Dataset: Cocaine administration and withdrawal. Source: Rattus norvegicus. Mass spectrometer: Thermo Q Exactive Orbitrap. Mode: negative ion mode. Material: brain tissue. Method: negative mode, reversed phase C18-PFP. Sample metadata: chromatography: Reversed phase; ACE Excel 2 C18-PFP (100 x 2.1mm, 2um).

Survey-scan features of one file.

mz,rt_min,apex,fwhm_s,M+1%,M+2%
643.7,0.66,2.8e4,3,61,-
810.2,0.66,2.8e4,2,-,-
791.8,0.66,2.8e4,3,-,-
938.0,0.66,2.8e4,2,77,-
806.4,0.66,2.7e4,3,-,-
525.9,0.66,2.7e4,2,-,-
852.9,0.66,2.7e4,2,-,-
272.9,0.66,2.6e4,2,-,-
288.0,0.66,2.6e4,3,-,-
779.9,0.66,2.5e4,2,-,-
295.9,0.66,2.5e4,2,-,-
673.9,0.66,2.5e4,2,64,-
691.7,0.66,2.5e4,3,-,-
752.2,0.66,2.4e4,4,-,-
695.8,0.66,2.4e4,2,-,-
794.9,0.66,2.4e4,4,-,-
448.9,0.66,2.4e4,3,-,-
884.8,0.66,2.3e4,3,-,-
712.0,0.66,2.3e4,4,-,-
650.9,0.66,2.3e4,2,-,-
498.9,0.66,2.2e4,3,-,-
712.9,0.66,2.2e4,2,65,-
541.9,0.66,2.2e4,5,-,-
887.0,0.66,2.2e4,2,-,-
189.0,0.66,2.2e4,2,-,-
677.0,0.66,2.2e4,3,-,-
570.8,0.66,2.2e4,3,-,-
629.1,0.66,2.1e4,3,-,-
772.6,0.66,2.1e4,2,-,-
696.8,0.66,2.1e4,4,-,-
575.9,0.66,2.0e4,5,-,-
313.2,0.66,2.0e4,4,-,-
871.7,0.66,1.9e4,3,-,-
781.9,0.66,1.9e4,2,-,-
770.0,0.66,1.9e4,2,-,-
199.0,0.66,1.9e4,2,-,-
667.9,0.66,1.9e4,2,-,-
741.9,0.66,1.9e4,3,-,-
454.0,0.66,1.9e4,7,-,-
493.9,0.66,1.9e4,4,-,-
